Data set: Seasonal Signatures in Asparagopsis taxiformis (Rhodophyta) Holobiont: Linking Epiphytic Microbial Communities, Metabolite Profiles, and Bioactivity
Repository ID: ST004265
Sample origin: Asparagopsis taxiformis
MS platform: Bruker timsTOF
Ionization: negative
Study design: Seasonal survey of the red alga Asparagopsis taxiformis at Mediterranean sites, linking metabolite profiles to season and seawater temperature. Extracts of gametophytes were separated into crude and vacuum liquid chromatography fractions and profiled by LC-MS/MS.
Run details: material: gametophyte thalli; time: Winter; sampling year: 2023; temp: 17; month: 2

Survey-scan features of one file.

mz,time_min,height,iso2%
554.8314,5.81,2.3e3,-
502.7631,5.81,2.1e3,-
664.5953,5.81,2.0e3,-
570.6466,5.81,1.9e3,-
616.6754,5.81,1.7e3,-
628.6951,5.83,5.2e3,-
626.5823,5.83,3.6e3,-
570.7486,5.83,1.9e3,-
674.6030,5.83,1.3e3,-
594.6708,5.83,1.3e3,-
690.6124,5.83,1.2e3,-
568.7295,5.85,5.5e3,-
546.5910,5.85,5.4e3,-
564.7328,5.85,5.2e3,-
616.5926,5.85,4.8e3,-
614.5943,5.85,4.0e3,-
626.6947,5.85,3.9e3,-
594.5776,5.85,3.7e3,-
630.6931,5.85,3.7e3,-
586.5709,5.85,3.1e3,-
588.5676,5.85,3.1e3,-
620.6039,5.85,2.9e3,-
612.5979,5.85,2.6e3,-
622.6027,5.85,2.4e3,-
380.8441,5.85,2.2e3,-
672.6309,5.85,2.2e3,-
692.6199,5.85,1.9e3,-
509.6534,5.85,1.8e3,-
556.7094,5.85,1.8e3,-
554.7107,5.85,1.7e3,-
255.2331,5.85,1.5e3,-
456.7393,5.85,1.5e3,-
684.5808,5.85,1.3e3,-
450.6519,5.87,6.2e3,-
444.6577,5.87,5.9e3,-
592.5799,5.87,3.6e3,-
470.6945,5.87,2.3e3,-
596.5792,5.87,2.2e3,-
472.6937,5.87,1.9e3,-
694.6220,5.87,1.8e3,-
582.6272,5.87,1.6e3,-
686.5831,5.87,1.4e3,-
332.8389,5.87,1.3e3,-
598.7026,5.90,5.3e3,-
548.5881,5.90,3.8e3,-
608.5704,5.90,2.3e3,-
598.5874,5.90,2.0e3,-
592.7111,5.90,1.8e3,-
420.8314,5.90,1.5e3,-
576.6811,5.90,1.5e3,-
560.6672,5.90,1.3e3,-
420.7574,5.92,6.1e3,-
418.7597,5.92,6.0e3,-
594.7061,5.92,5.7e3,-
534.6846,5.92,3.8e3,-
442.7426,5.92,2.3e3,-
440.7447,5.92,2.2e3,-
670.5039,5.92,1.8e3,-
550.5849,5.92,1.5e3,-
530.8165,5.92,1.5e3,-
224.8762,5.92,1.5e3,-
398.8128,5.92,1.4e3,-
580.5933,5.94,4.2e3,-
578.5945,5.94,4.2e3,-
602.4953,5.94,3.4e3,-
322.7578,5.94,2.4e3,-
582.5893,5.94,2.3e3,-
226.8739,5.94,1.5e3,-
600.4979,5.97,4.8e3,-
548.6816,5.97,4.5e3,-
598.5000,5.97,4.0e3,-
303.8439,5.97,3.2e3,-
644.6011,5.97,2.9e3,-
528.8188,5.97,2.4e3,-
446.7728,5.97,2.4e3,-
394.8442,5.97,2.1e3,-
320.7596,5.97,2.0e3,-
622.6810,5.97,1.8e3,-
305.8418,5.97,1.7e3,-
684.5160,5.97,1.5e3,-
482.7309,5.97,1.3e3,-
652.5968,5.99,6.3e3,-
646.6022,5.99,6.2e3,-
572.6717,5.99,5.7e3,-
556.6744,5.99,5.7e3,-
167.1078,5.99,5.1e3,-
696.5862,5.99,4.6e3,-
474.7501,5.99,4.3e3,-
468.7567,5.99,4.0e3,-
364.7500,5.99,3.8e3,-
358.7566,5.99,3.7e3,-
694.5888,5.99,3.5e3,-
392.8438,5.99,3.5e3,-
698.5847,5.99,3.4e3,-
576.5971,5.99,3.4e3,-
520.6863,5.99,2.4e3,-
442.6784,5.99,2.4e3,-
574.6707,5.99,2.3e3,-
582.7262,5.99,2.1e3,-
301.8459,5.99,2.0e3,-
626.5920,5.99,1.9e3,-
624.6590,5.99,1.7e3,-
524.7283,5.99,1.7e3,-
624.6810,5.99,1.7e3,-
526.8206,5.99,1.6e3,-
608.6524,5.99,1.6e3,-
268.8282,5.99,1.2e3,-
604.6591,6.01,4.8e3,-
138.9401,6.01,4.4e3,-
140.9381,6.01,3.9e3,-
602.6604,6.01,3.8e3,-
606.6563,6.01,3.5e3,-
574.5993,6.01,2.9e3,-
370.7741,6.01,2.8e3,-
558.6717,6.01,2.5e3,-
600.6622,6.01,2.2e3,-
522.7334,6.01,1.7e3,-
618.6750,6.01,1.5e3,-
560.6450,6.01,1.3e3,-
664.5783,6.03,6.8e3,-
239.1289,6.03,3.2e3,-
670.5762,6.03,2.9e3,-
462.7511,6.03,2.5e3,-
578.5604,6.03,2.3e3,-
372.7716,6.03,2.2e3,-
636.5980,6.03,2.1e3,-
726.5241,6.03,1.8e3,-
624.5873,6.03,1.4e3,-
328.8804,6.03,1.4e3,-
562.6816,6.03,1.3e3,-
396.8378,6.03,1.2e3,-
416.7626,6.05,6.8e3,-
800.5296,6.05,5.6e3,-
668.6269,6.05,5.3e3,-
618.5915,6.05,5.1e3,-
620.5893,6.05,4.9e3,-
171.1390,6.05,4.7e3,-
806.5244,6.05,4.5e3,-
730.5238,6.05,4.0e3,-
374.7115,6.05,3.4e3,-
732.5224,6.05,3.1e3,-
728.5250,6.05,2.9e3,-
716.5240,6.05,2.4e3,-
460.7533,6.05,2.1e3,-
662.5806,6.05,2.0e3,-
622.6215,6.05,1.5e3,-
464.7482,6.05,1.3e3,-
714.5254,6.07,3.4e3,-
622.5873,6.07,3.2e3,-
712.5248,6.07,2.7e3,-
642.6299,6.07,2.4e3,-
255.1608,6.07,2.4e3,-
640.6312,6.07,2.3e3,-
610.6213,6.07,2.0e3,-
612.6204,6.07,2.0e3,-
557.6398,6.07,2.0e3,-
568.6342,6.07,1.8e3,-
644.6272,6.07,1.6e3,-
594.6487,6.07,1.5e3,-
350.8516,6.07,1.3e3,-
564.6345,6.07,1.2e3,-
748.4136,6.10,5.8e3,-
506.6722,6.10,4.9e3,-
420.7167,6.10,4.5e3,-
746.4163,6.10,4.2e3,-
350.9741,6.10,3.7e3,-
526.7433,6.10,3.6e3,-
490.7593,6.10,3.6e3,-
752.4100,6.10,3.5e3,-
272.8822,6.10,3.4e3,-
528.7413,6.10,3.3e3,-
672.6230,6.10,3.2e3,-
498.7492,6.10,2.4e3,-
394.8235,6.10,2.0e3,-
566.6338,6.10,2.0e3,-
786.5323,6.10,1.9e3,-
640.5121,6.10,1.6e3,-
426.7480,6.10,1.6e3,-
396.8155,6.10,1.6e3,-
608.6225,6.10,1.4e3,-
716.6116,6.10,1.4e3,-
650.4822,6.13,6.8e3,-
762.5970,6.13,6.6e3,-
756.5389,6.13,5.6e3,-
670.6249,6.13,5.5e3,-
764.5951,6.13,4.3e3,-
758.6018,6.13,4.1e3,-
754.5421,6.13,3.9e3,-
758.5363,6.13,3.7e3,-
784.5321,6.13,2.9e3,-
500.7483,6.13,2.2e3,-
710.5191,6.13,1.8e3,-
782.5332,6.13,1.7e3,-
372.7129,6.13,1.7e3,-
458.7373,6.13,1.5e3,-
568.5071,6.16,5.0e3,-
576.4995,6.16,4.4e3,-
402.7472,6.16,4.4e3,-
400.7494,6.16,4.3e3,-
686.5019,6.16,4.0e3,-
684.5060,6.16,3.3e3,-
554.7259,6.16,3.2e3,-
688.4981,6.16,3.1e3,-
552.7304,6.16,2.8e3,-
426.8136,6.16,2.5e3,-
732.9390,6.16,2.0e3,-
640.5668,6.16,1.9e3,-
398.7514,6.16,1.7e3,-
424.8156,6.16,1.4e3,-
200.8379,6.16,1.2e3,-
566.6769,6.19,5.6e3,-
698.5005,6.19,4.9e3,-
648.6037,6.19,4.8e3,-
206.9301,6.19,4.6e3,-
692.5039,6.19,4.5e3,-
208.9283,6.19,4.3e3,-
652.6142,6.19,3.7e3,-
284.9543,6.19,3.2e3,-
666.6281,6.19,3.1e3,-
690.4982,6.19,2.7e3,-
486.7514,6.19,2.4e3,-
564.6788,6.19,2.2e3,-
584.5851,6.19,2.2e3,-
624.4861,6.19,2.1e3,-
404.7441,6.19,1.5e3,-
722.4977,6.19,1.5e3,-
680.5983,6.19,1.4e3,-
562.5984,6.19,1.2e3,-
380.7455,6.22,6.7e3,-
478.6826,6.22,6.7e3,-
600.6002,6.22,6.6e3,-
696.5011,6.22,6.4e3,-
604.5949,6.22,6.1e3,-
730.5412,6.22,5.6e3,-
366.7291,6.22,5.6e3,-
364.7315,6.22,5.5e3,-
516.6962,6.22,5.3e3,-
470.6905,6.22,5.3e3,-
726.5456,6.22,5.2e3,-
206.1553,6.22,4.9e3,-
408.7756,6.22,4.5e3,-
414.6831,6.22,4.1e3,-
436.7704,6.22,4.0e3,-
141.0171,6.22,4.0e3,-
442.7637,6.22,3.8e3,-
790.5239,6.22,3.7e3,-
798.5169,6.22,3.5e3,-
320.8255,6.22,3.4e3,-
600.7138,6.22,2.9e3,-
560.6049,6.22,2.8e3,-
672.5203,6.22,2.7e3,-
718.5003,6.22,2.5e3,-
682.5950,6.22,2.5e3,-
555.6415,6.22,2.4e3,-
504.6636,6.22,2.3e3,-
220.9100,6.22,2.3e3,-
684.5932,6.22,2.2e3,-
376.7494,6.22,2.2e3,-
732.5398,6.22,2.1e3,-
614.4958,6.22,2.0e3,-
674.5189,6.22,1.9e3,-
234.9074,6.22,1.8e3,-
236.9055,6.22,1.7e3,-
788.5245,6.22,1.4e3,-
140.9193,6.22,1.3e3,-
570.6297,6.22,1.3e3,-
588.6378,6.22,1.2e3,-
728.5444,6.25,6.7e3,-
508.6593,6.25,5.0e3,-
244.8284,6.25,4.9e3,-
636.5827,6.25,4.5e3,-
313.1579,6.25,4.2e3,-
242.8302,6.25,3.0e3,-
598.6036,6.25,2.9e3,-
318.7428,6.25,2.8e3,-
246.8262,6.25,2.5e3,-
594.5606,6.25,2.5e3,-
724.5474,6.25,2.3e3,-
720.4998,6.25,2.1e3,-
646.5538,6.28,5.4e3,-
640.5596,6.28,4.8e3,-
598.5809,6.28,4.8e3,-
292.1925,6.28,4.7e3,-
666.4782,6.28,4.0e3,-
352.2138,6.28,3.2e3,-
386.9265,6.28,2.4e3,-
384.9127,6.28,2.3e3,-
482.8488,6.28,2.2e3,-
484.8464,6.28,2.2e3,-
506.6910,6.28,1.9e3,-
114.9339,6.28,1.4e3,-
490.6777,6.28,1.4e3,-
506.6605,6.31,6.0e3,-
696.5186,6.31,3.7e3,-
340.8687,6.31,3.2e3,-
636.7393,6.31,2.5e3,-
628.7465,6.31,2.0e3,-
614.5939,6.31,1.7e3,-
622.6582,6.31,1.5e3,-
624.6703,6.31,1.5e3,-
622.6028,6.31,1.4e3,-
626.6705,6.31,1.3e3,-
644.6537,6.33,5.1e3,-
634.6202,6.33,4.9e3,-
636.6183,6.33,4.6e3,-
592.6083,6.33,4.3e3,-
492.6756,6.33,4.2e3,-
642.6555,6.33,3.5e3,-
342.8667,6.33,2.9e3,-
646.6524,6.33,2.7e3,-
626.5606,6.33,2.5e3,-
596.6075,6.33,2.5e3,-
648.6141,6.33,2.3e3,-
498.6727,6.33,2.0e3,-
350.8344,6.33,2.0e3,-
620.6060,6.33,1.9e3,-
620.5616,6.35,5.0e3,-
624.5590,6.35,3.6e3,-
239.0601,6.35,3.6e3,-
254.9165,6.35,2.4e3,-
626.6384,6.35,1.5e3,-
622.5597,6.37,5.9e3,-
594.6088,6.37,4.2e3,-
666.5928,6.37,3.5e3,-
670.5916,6.37,2.5e3,-
664.5958,6.37,2.4e3,-
572.6866,6.37,1.6e3,-
772.4126,6.38,4.9e3,-
782.4029,6.38,4.6e3,-
496.6719,6.38,4.0e3,-
508.6665,6.38,2.5e3,-
540.6629,6.38,2.5e3,-
444.8117,6.38,2.2e3,-
446.8101,6.38,1.9e3,-
494.6738,6.40,5.6e3,-
638.5984,6.40,3.1e3,-
504.8661,6.40,2.9e3,-
752.4126,6.40,2.4e3,-
750.4144,6.40,2.0e3,-
596.6692,6.40,1.8e3,-
714.5804,6.40,1.7e3,-
662.5132,6.42,4.9e3,-
670.5059,6.42,4.6e3,-
730.5069,6.42,3.9e3,-
688.5947,6.42,3.9e3,-
690.5919,6.42,3.7e3,-
546.5877,6.42,3.5e3,-
732.5060,6.42,3.3e3,-
728.5086,6.42,3.3e3,-
642.5950,6.42,3.1e3,-
686.5938,6.42,2.6e3,-
692.5909,6.42,2.3e3,-
726.5129,6.42,2.0e3,-
416.7450,6.42,1.9e3,-
678.5767,6.42,1.9e3,-
754.4103,6.42,1.8e3,-
534.8225,6.42,1.6e3,-
698.6033,6.42,1.4e3,-
598.6438,6.42,1.4e3,-
676.5796,6.42,1.3e3,-
546.8767,6.44,3.8e3,-
640.5963,6.44,3.5e3,-
412.7497,6.44,3.4e3,-
594.5663,6.44,3.1e3,-
414.7476,6.44,3.0e3,-
467.9178,6.44,2.8e3,-
722.4766,6.44,1.6e3,-
410.7515,6.44,1.5e3,-
552.6633,6.46,4.4e3,-
718.4823,6.46,3.4e3,-
720.4794,6.46,2.7e3,-
716.4843,6.46,2.6e3,-
144.9649,6.46,1.9e3,-
542.6594,6.46,1.9e3,-
644.5892,6.46,1.8e3,-
460.7352,6.46,1.6e3,-
458.7387,6.46,1.5e3,-
546.6676,6.46,1.4e3,-
550.6645,6.49,6.6e3,-
548.6662,6.49,4.2e3,-
682.5049,6.49,4.0e3,-
544.5896,6.49,3.6e3,-
560.6021,6.49,3.2e3,-
292.8144,6.49,3.1e3,-
522.6712,6.49,2.9e3,-
606.5931,6.49,2.8e3,-
644.5083,6.49,2.6e3,-
542.5900,6.49,2.5e3,-
632.5197,6.49,2.4e3,-
562.6009,6.49,2.1e3,-
286.9699,6.49,2.0e3,-
548.5865,6.49,2.0e3,-
226.8742,6.49,1.5e3,-
578.6781,6.49,1.4e3,-
396.8141,6.49,1.2e3,-
290.8166,6.51,3.2e3,-
704.6490,6.51,3.0e3,-
702.6511,6.51,2.3e3,-
706.6463,6.51,2.3e3,-
368.9170,6.51,1.8e3,-
